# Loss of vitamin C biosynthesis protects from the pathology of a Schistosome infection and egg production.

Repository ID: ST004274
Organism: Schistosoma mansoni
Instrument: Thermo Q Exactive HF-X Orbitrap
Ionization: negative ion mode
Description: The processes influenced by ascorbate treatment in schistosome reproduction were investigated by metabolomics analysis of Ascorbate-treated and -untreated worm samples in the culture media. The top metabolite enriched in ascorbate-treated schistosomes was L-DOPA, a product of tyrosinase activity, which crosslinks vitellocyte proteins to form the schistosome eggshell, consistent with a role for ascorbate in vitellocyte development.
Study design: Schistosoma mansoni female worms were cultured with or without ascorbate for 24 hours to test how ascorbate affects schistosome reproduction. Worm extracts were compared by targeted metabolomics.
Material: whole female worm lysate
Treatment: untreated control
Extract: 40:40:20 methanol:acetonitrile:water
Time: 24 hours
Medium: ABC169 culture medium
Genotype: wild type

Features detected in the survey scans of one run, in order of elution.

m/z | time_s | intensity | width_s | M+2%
603.003 | 580 | 1.1e5 | 11 | -
165.015 | 581 | 3.5e5 | 15 | -
357.000 | 581 | 1.9e5 | 13 | -
170.997 | 581 | 1.9e5 | 46 | -
112.937 | 581 | 1.4e5 | 10 | -
232.979 | 581 | 1.2e5 | 39 | -
280.983 | 581 | 1.2e5 | 11 | -
372.141 | 582 | 3.1e5 | 14 | -
131.035 | 582 | 2.1e5 | 25 | -
386.016 | 582 | 1.1e5 | 13 | -
165.023 | 583 | 3.5e5 | 15 | -
170.833 | 583 | 1.1e5 | 22 | -
128.035 | 584 | 2.0e6 | 6 | -
165.016 | 584 | 2.5e5 | 6 | -
368.059 | 584 | 1.8e5 | 14 | -
480.982 | 584 | 1.6e5 | 13 | -
349.054 | 584 | 1.2e5 | 14 | -
348.105 | 585 | 1.8e5 | 10 | -
252.924 | 585 | 1.5e5 | 28 | -
336.899 | 585 | 1.0e5 | 18 | -
549.952 | 587 | 2.4e5 | 28 | -
346.126 | 587 | 2.3e5 | 14 | -
158.970 | 587 | 1.4e5 | 81 | -
389.131 | 587 | 1.4e5 | 16 | -
137.996 | 587 | 1.2e5 | 103 | -
182.997 | 588 | 6.1e5 | 17 | -
165.059 | 588 | 5.2e5 | 9 | -
275.089 | 588 | 2.4e5 | 8 | -
259.013 | 588 | 1.8e5 | 16 | -
152.986 | 589 | 4.4e5 | 10 | -
283.257 | 589 | 1.3e5 | 23 | -
225.390 | 589 | 1.2e5 | 29 | -
245.996 | 590 | 7.9e5 | 8 | -
234.914 | 590 | 1.0e5 | 18 | -
114.056 | 591 | 2.4e6 | 13 | -
101.024 | 591 | 1.7e6 | 14 | -
137.940 | 591 | 3.2e5 | 47 | -
175.036 | 591 | 1.5e5 | 7 | -
376.119 | 591 | 1.1e5 | 18 | -
164.980 | 592 | 4.1e5 | 22 | -
528.973 | 592 | 1.7e5 | 21 | -
101.061 | 593 | 1.9e6 | 19 | -
291.083 | 593 | 6.4e5 | 25 | -
625.186 | 593 | 3.1e5 | 13 | -
318.094 | 593 | 3.0e5 | 15 | -
166.023 | 595 | 2.9e6 | 13 | -
375.116 | 595 | 7.5e5 | 19 | -
243.062 | 595 | 2.9e5 | 16 | -
94.030 | 595 | 1.2e5 | 8 | -
78.960 | 595 | 1.1e5 | 8 | -
237.091 | 596 | 5.6e5 | 6 | -
261.073 | 596 | 4.6e5 | 19 | -
139.007 | 596 | 1.7e5 | 41 | -
505.964 | 596 | 1.7e5 | 7 | -
781.458 | 596 | 1.6e5 | 10 | -
800.437 | 596 | 1.5e5 | 11 | -
546.942 | 596 | 1.5e5 | 17 | -
261.007 | 596 | 1.4e5 | 13 | -
312.464 | 596 | 1.4e5 | 11 | -
96.977 | 596 | 1.1e5 | 10 | -
392.903 | 597 | 5.9e5 | 11 | -
506.202 | 597 | 3.0e5 | 7 | -
165.015 | 597 | 2.3e5 | 9 | -
535.951 | 597 | 2.0e5 | 10 | -
159.015 | 597 | 1.7e5 | 11 | -
312.468 | 597 | 1.5e5 | 8 | -
260.862 | 597 | 1.4e5 | 11 | -
538.952 | 597 | 1.4e5 | 14 | -
610.963 | 597 | 1.2e5 | 23 | -
528.465 | 597 | 1.2e5 | 11 | -
201.026 | 598 | 2.5e6 | 14 | 11
516.973 | 598 | 1.9e6 | 10 | -
217.003 | 598 | 1.8e6 | 14 | -
263.976 | 598 | 1.2e6 | 14 | -
311.469 | 598 | 8.6e5 | 14 | -
301.475 | 598 | 5.5e5 | 10 | -
524.961 | 598 | 3.3e5 | 8 | -
202.026 | 598 | 2.9e5 | 14 | -
505.781 | 598 | 2.9e5 | 10 | -
408.012 | 598 | 2.9e5 | 10 | -
240.970 | 598 | 2.2e5 | 16 | -
547.944 | 598 | 2.2e5 | 8 | -
90.971 | 598 | 2.1e5 | 16 | -
236.992 | 598 | 2.0e5 | 11 | -
513.974 | 598 | 1.6e5 | 11 | -
545.968 | 598 | 1.4e5 | 9 | -
590.980 | 598 | 1.4e5 | 15 | -
281.464 | 598 | 1.3e5 | 13 | -
264.976 | 598 | 1.1e5 | 16 | -
618.932 | 598 | 1.1e5 | 7 | -
527.958 | 599 | 2.0e6 | 14 | 12
134.047 | 599 | 1.1e6 | 26 | -
174.992 | 599 | 8.6e5 | 13 | -
603.956 | 599 | 6.2e5 | 11 | -
132.982 | 599 | 5.2e5 | 15 | -
565.955 | 599 | 4.4e5 | 10 | -
505.775 | 599 | 3.1e5 | 13 | -
528.458 | 599 | 2.2e5 | 7 | -
252.992 | 599 | 1.6e5 | 9 | -
1012.984 | 599 | 1.5e5 | 8 | -
647.916 | 599 | 1.4e5 | 22 | -
126.498 | 599 | 1.2e5 | 14 | -
270.003 | 599 | 1.1e5 | 97 | -
527.970 | 600 | 1.9e6 | 16 | -
252.491 | 600 | 1.1e6 | 14 | -
264.474 | 600 | 9.7e5 | 14 | -
294.484 | 600 | 7.4e5 | 11 | -
625.935 | 600 | 3.8e5 | 16 | -
549.940 | 600 | 2.9e5 | 11 | -
338.066 | 600 | 2.6e5 | 11 | -
506.195 | 600 | 2.1e5 | 8 | -
583.966 | 600 | 1.8e5 | 11 | -
534.068 | 600 | 1.4e5 | 17 | -
535.952 | 600 | 1.3e5 | 7 | -
189.004 | 600 | 1.1e5 | 8 | -
114.056 | 601 | 2.3e6 | 22 | -
589.975 | 601 | 9.0e5 | 14 | -
543.944 | 601 | 7.9e5 | 18 | -
609.961 | 601 | 4.8e5 | 17 | -
742.068 | 601 | 2.2e5 | 14 | -
119.059 | 601 | 1.8e5 | 28 | -
538.955 | 601 | 1.3e5 | 7 | -
283.258 | 601 | 1.2e5 | 29 | -
792.449 | 601 | 1.0e5 | 14 | -
229.047 | 603 | 8.0e5 | 11 | -
308.978 | 603 | 4.6e5 | 10 | -
333.029 | 603 | 1.0e5 | 11 | -
247.057 | 604 | 1.8e6 | 10 | -
304.079 | 604 | 3.5e5 | 11 | -
480.972 | 604 | 2.7e5 | 9 | -
113.035 | 604 | 2.3e5 | 21 | -
211.001 | 604 | 2.2e5 | 13 | -
565.926 | 604 | 2.0e5 | 28 | -
611.145 | 605 | 6.3e5 | 18 | -
305.069 | 605 | 4.4e5 | 10 | -
165.015 | 605 | 2.7e5 | 9 | -
255.229 | 605 | 2.4e5 | 16 | -
620.020 | 605 | 1.6e5 | 16 | -
118.998 | 605 | 1.0e5 | 11 | -
165.057 | 607 | 3.1e5 | 24 | -
424.977 | 607 | 1.8e5 | 10 | -
101.024 | 608 | 1.7e6 | 16 | -
345.094 | 608 | 2.5e5 | 11 | -
205.035 | 608 | 2.2e5 | 20 | -
210.932 | 608 | 1.8e5 | 10 | -
334.089 | 608 | 1.3e5 | 13 | -
329.030 | 608 | 1.0e5 | 22 | -
157.006 | 608 | 1.0e5 | 23 | -
236.023 | 609 | 9.6e5 | 9 | -
361.100 | 609 | 5.1e5 | 10 | -
255.229 | 609 | 2.8e5 | 10 | -
165.023 | 609 | 2.8e5 | 21 | -
362.121 | 609 | 1.3e5 | 16 | -
283.261 | 609 | 1.2e5 | 12 | -
313.004 | 609 | 1.1e5 | 13 | -
208.935 | 611 | 3.9e5 | 10 | -
673.268 | 611 | 1.2e5 | 12 | -
168.836 | 611 | 1.1e5 | 13 | -
588.075 | 612 | 1.7e6 | 12 | 7
258.921 | 612 | 1.5e5 | 15 | -
610.057 | 612 | 1.4e5 | 13 | -
406.902 | 612 | 1.4e5 | 13 | -
386.121 | 612 | 1.3e5 | 8 | -
328.925 | 612 | 1.2e5 | 16 | -
173.957 | 612 | 1.1e5 | 14 | -
154.062 | 613 | 2.3e6 | 17 | -
275.089 | 613 | 1.8e6 | 12 | -
181.009 | 613 | 1.7e5 | 18 | -
224.166 | 613 | 1.1e5 | 49 | -
402.011 | 614 | 8.5e5 | 13 | -
154.947 | 614 | 2.2e5 | 20 | -
144.975 | 614 | 1.1e5 | 99 | -
194.906 | 615 | 5.6e5 | 18 | -
164.981 | 615 | 5.2e5 | 18 | -
165.023 | 615 | 3.6e5 | 9 | -
165.015 | 615 | 3.1e5 | 14 | -
440.132 | 615 | 3.0e5 | 13 | -
348.105 | 615 | 2.8e5 | 15 | -
170.833 | 615 | 2.0e5 | 13 | -
243.062 | 615 | 1.6e5 | 8 | -
165.026 | 615 | 1.5e5 | 10 | -
406.093 | 615 | 1.4e5 | 9 | -
232.979 | 615 | 1.4e5 | 20 | -
336.899 | 615 | 1.3e5 | 15 | -
272.883 | 615 | 1.2e5 | 13 | -
261.073 | 616 | 9.7e5 | 8 | -
262.963 | 616 | 7.6e5 | 8 | -
340.940 | 616 | 2.0e5 | 6 | -
200.986 | 616 | 1.3e5 | 10 | -
288.959 | 617 | 5.0e5 | 8 | -
226.942 | 617 | 2.9e5 | 8 | -
366.937 | 617 | 2.2e5 | 6 | -
206.968 | 617 | 1.9e5 | 13 | -
214.981 | 617 | 1.2e5 | 25 | -
244.953 | 617 | 1.1e5 | 10 | -
287.963 | 617 | 1.0e5 | 9 | -
98.956 | 619 | 1.7e6 | 3 | -
270.925 | 619 | 5.3e5 | 6 | -
288.950 | 619 | 3.6e5 | 7 | -
210.992 | 619 | 1.3e5 | 7 | -
198.992 | 619 | 1.1e5 | 14 | -
132.923 | 619 | 1.0e5 | 22 | -
216.919 | 620 | 1.8e5 | 8 | -
304.935 | 620 | 1.6e5 | 15 | -
210.972 | 620 | 1.6e5 | 9 | -
276.847 | 620 | 1.3e5 | 5 | -
184.989 | 620 | 1.3e5 | 17 | -
330.892 | 620 | 1.3e5 | 8 | -
217.948 | 620 | 9.9e4 | 5 | -
88.988 | 621 | 8.7e5 | 10 | -
218.944 | 621 | 4.4e5 | 7 | -
238.891 | 621 | 2.0e5 | 9 | -
212.075 | 621 | 2.0e5 | 87 | -
175.937 | 621 | 2.0e5 | 11 | -
76.970 | 621 | 1.8e5 | 69 | -
374.815 | 621 | 1.4e5 | 7 | -
158.009 | 621 | 1.3e5 | 15 | -
254.911 | 622 | 1.5e5 | 18 | -
219.563 | 622 | 1.4e5 | 14 | -
117.056 | 622 | 1.3e5 | 24 | -
126.031 | 622 | 1.2e5 | 47 | -
84.991 | 622 | 1.1e5 | 7 | -
306.899 | 622 | 1.1e5 | 5 | -
96.969 | 623 | 1.1e6 | 5 | -
168.981 | 623 | 6.8e5 | 11 | -
134.916 | 623 | 3.5e5 | 15 | -
225.387 | 623 | 2.0e5 | 13 | -
109.041 | 623 | 1.9e5 | 169 | -
592.731 | 623 | 1.8e5 | 13 | -
115.059 | 623 | 1.6e5 | 28 | -
279.233 | 623 | 1.1e5 | 14 | -
158.061 | 623 | 9.9e4 | 11 | -
213.186 | 624 | 1.6e5 | 17 | -
121.039 | 624 | 1.2e5 | 17 | -
95.952 | 624 | 1.2e5 | 8 | -
625.925 | 624 | 1.1e5 | 10 | -
97.959 | 626 | 1.3e6 | 14 | -
195.927 | 626 | 1.2e6 | 11 | -
119.037 | 626 | 3.7e5 | 10 | -
488.756 | 626 | 2.4e5 | 8 | -
198.919 | 626 | 1.8e5 | 11 | -
198.927 | 626 | 1.4e5 | 8 | -
474.777 | 626 | 1.4e5 | 8 | -
234.879 | 626 | 1.3e5 | 9 | -
131.071 | 626 | 1.1e5 | 28 | -
198.950 | 626 | 9.9e4 | 9 | -
232.883 | 627 | 1.9e6 | 10 | -
176.917 | 627 | 1.7e6 | 10 | -
118.942 | 627 | 1.6e6 | 13 | -
79.957 | 627 | 1.2e6 | 11 | -
336.859 | 627 | 1.2e6 | 10 | -
352.833 | 627 | 6.4e5 | 10 | -
456.808 | 627 | 4.8e5 | 9 | -
472.782 | 627 | 4.7e5 | 11 | -
178.963 | 627 | 4.4e5 | 15 | -
236.884 | 627 | 4.3e5 | 9 | -
314.877 | 627 | 4.2e5 | 8 | -
255.237 | 627 | 4.2e5 | 16 | -
218.886 | 627 | 2.3e5 | 8 | -
259.839 | 627 | 2.1e5 | 11 | -
98.974 | 627 | 1.9e5 | 10 | -
330.851 | 627 | 1.8e5 | 8 | -
98.937 | 627 | 1.3e5 | 10 | -
300.492 | 627 | 1.3e5 | 11 | -
202.072 | 627 | 1.2e5 | 20 | -
97.212 | 627 | 1.2e5 | 11 | -
111.947 | 627 | 1.2e5 | 11 | -
576.757 | 627 | 1.1e5 | 10 | -
112.004 | 627 | 1.0e5 | 13 | -
194.876 | 628 | 8.4e5 | 9 | -
254.894 | 628 | 4.7e5 | 9 | -
218.905 | 628 | 4.5e5 | 11 | -
225.389 | 628 | 2.7e5 | 17 | -
253.217 | 628 | 1.7e5 | 70 | -
308.048 | 628 | 1.7e5 | 15 | -
450.800 | 628 | 1.6e5 | 8 | -
178.913 | 628 | 1.6e5 | 11 | -
156.927 | 628 | 1.4e5 | 15 | -
368.807 | 628 | 1.4e5 | 9 | -
96.177 | 628 | 1.3e5 | 8 | -
330.842 | 628 | 1.1e5 | 6 | -
97.753 | 628 | 1.1e5 | 14 | -
223.028 | 628 | 1.0e5 | 24 | -
276.876 | 628 | 9.9e4 | 7 | -
194.979 | 630 | 6.5e5 | 10 | -
196.885 | 630 | 3.5e5 | 14 | -
338.855 | 630 | 1.3e5 | 10 | -
137.036 | 630 | 1.2e5 | 6 | -
604.069 | 631 | 1.0e6 | 11 | -
330.892 | 631 | 1.5e5 | 5 | -
380.015 | 631 | 1.4e5 | 8 | -
176.933 | 631 | 1.3e5 | 16 | -
138.971 | 632 | 2.6e6 | 8 | -
194.930 | 632 | 6.6e5 | 5 | -
200.945 | 632 | 2.5e5 | 9 | -
253.914 | 632 | 1.8e5 | 18 | -
254.865 | 632 | 1.3e5 | 17 | -
128.035 | 634 | 2.2e6 | 38 | -
252.915 | 634 | 1.7e6 | 8 | -
264.943 | 634 | 1.0e6 | 6 | -
270.925 | 634 | 6.2e5 | 6 | -
276.847 | 634 | 1.5e5 | 6 | -
217.948 | 634 | 1.2e5 | 6 | -
382.550 | 634 | 1.1e5 | 10 | -
140.966 | 634 | 1.1e5 | 5 | -
194.906 | 635 | 7.9e5 | 13 | -
96.977 | 635 | 3.6e5 | 3 | -
205.035 | 635 | 3.4e5 | 9 | -
216.919 | 635 | 1.5e5 | 9 | -
195.906 | 635 | 1.3e5 | 12 | -
268.997 | 635 | 1.3e5 | 12 | -
288.960 | 635 | 1.3e5 | 8 | -
272.883 | 635 | 1.2e5 | 9 | -
298.922 | 635 | 1.1e5 | 6 | -
101.061 | 636 | 2.1e6 | 9 | -
261.073 | 636 | 1.2e6 | 8 | -
165.015 | 636 | 2.6e5 | 8 | -
291.083 | 636 | 2.0e5 | 5 | -
535.080 | 636 | 1.2e5 | 7 | -
247.057 | 637 | 1.6e6 | 7 | -
229.047 | 637 | 4.6e5 | 7 | -
255.309 | 637 | 1.8e5 | 29 | -
258.921 | 637 | 1.8e5 | 18 | -
336.899 | 637 | 1.7e5 | 9 | -
113.036 | 637 | 1.5e5 | 7 | -
226.942 | 637 | 1.4e5 | 12 | -
255.225 | 637 | 1.3e5 | 10 | -
354.061 | 637 | 9.9e4 | 7 | -
165.058 | 638 | 4.7e5 | 7 | -
170.833 | 638 | 2.7e5 | 15 | -
139.007 | 638 | 1.1e5 | 12 | -
178.973 | 638 | 1.1e5 | 49 | -
156.994 | 638 | 9.9e4 | 23 | -
208.935 | 639 | 3.6e5 | 10 | -
119.036 | 639 | 3.1e5 | 18 | -
210.932 | 639 | 1.7e5 | 9 | -
172.830 | 639 | 1.4e5 | 12 | -
116.972 | 639 | 1.0e5 | 16 | -
154.062 | 640 | 2.4e6 | 15 | -
358.089 | 642 | 1.7e5 | 10 | -
134.865 | 642 | 1.7e5 | 12 | -
168.836 | 642 | 1.4e5 | 15 | -
270.003 | 642 | 1.1e5 | 86 | -
77.040 | 642 | 1.1e5 | 13 | -
96.970 | 643 | 1.7e6 | 96 | -
216.981 | 643 | 9.0e5 | 12 | -
165.023 | 643 | 2.6e5 | 25 | -
132.868 | 643 | 2.4e5 | 13 | -
157.006 | 643 | 1.0e5 | 39 | -
244.952 | 644 | 3.6e5 | 15 | -
198.954 | 644 | 1.4e5 | 57 | -
237.092 | 644 | 1.3e5 | 24 | -
77.040 | 644 | 1.2e5 | 10 | -
174.947 | 644 | 1.2e5 | 32 | -
101.024 | 645 | 1.6e6 | 13 | -
166.975 | 645 | 1.4e6 | 18 | -
296.999 | 645 | 3.4e5 | 13 | -
479.973 | 645 | 1.8e5 | 14 | -
652.046 | 645 | 1.1e5 | 14 | -
177.040 | 645 | 1.0e5 | 34 | -
78.959 | 646 | 1.7e6 | 23 | -
463.999 | 646 | 4.7e5 | 13 | -
312.973 | 646 | 1.5e5 | 10 | -
501.954 | 646 | 1.3e5 | 10 | -
119.059 | 646 | 1.2e5 | 10 | -
255.310 | 646 | 1.2e5 | 9 | -
120.035 | 647 | 1.8e5 | 202 | -
485.981 | 647 | 1.6e5 | 9 | -
101.061 | 649 | 1.8e6 | 14 | -
325.520 | 649 | 1.7e5 | 10 | -
372.971 | 650 | 7.8e5 | 17 | -
165.060 | 650 | 2.7e5 | 6 | -
371.974 | 650 | 1.9e5 | 18 | -
100.985 | 651 | 1.7e5 | 24 | -
156.991 | 652 | 1.6e6 | 53 | -
293.997 | 652 | 1.3e6 | 20 | -
251.962 | 652 | 4.3e5 | 9 | -
248.973 | 652 | 1.2e5 | 22 | -
482.961 | 653 | 2.9e6 | 13 | 5
87.009 | 653 | 1.7e6 | 15 | -
191.013 | 653 | 6.1e5 | 10 | -
504.943 | 653 | 3.4e5 | 10 | -
191.034 | 653 | 2.6e5 | 13 | -
119.037 | 653 | 2.2e5 | 7 | -
520.917 | 653 | 1.5e5 | 11 | -
255.225 | 653 | 1.3e5 | 33 | -
402.995 | 654 | 5.7e5 | 13 | -
281.972 | 654 | 4.4e5 | 11 | -
165.058 | 654 | 4.2e5 | 15 | -
564.951 | 654 | 4.1e5 | 11 | -
111.010 | 654 | 2.5e5 | 6 | -
295.993 | 654 | 2.4e5 | 20 | -
119.059 | 654 | 1.9e5 | 82 | -
94.993 | 654 | 1.4e5 | 30 | -
191.069 | 655 | 1.8e6 | 18 | -
191.025 | 655 | 1.1e6 | 20 | -
191.002 | 655 | 2.4e5 | 8 | -
111.030 | 655 | 1.6e5 | 11 | -
427.010 | 655 | 1.0e5 | 11 | -
191.015 | 657 | 1.0e6 | 20 | -
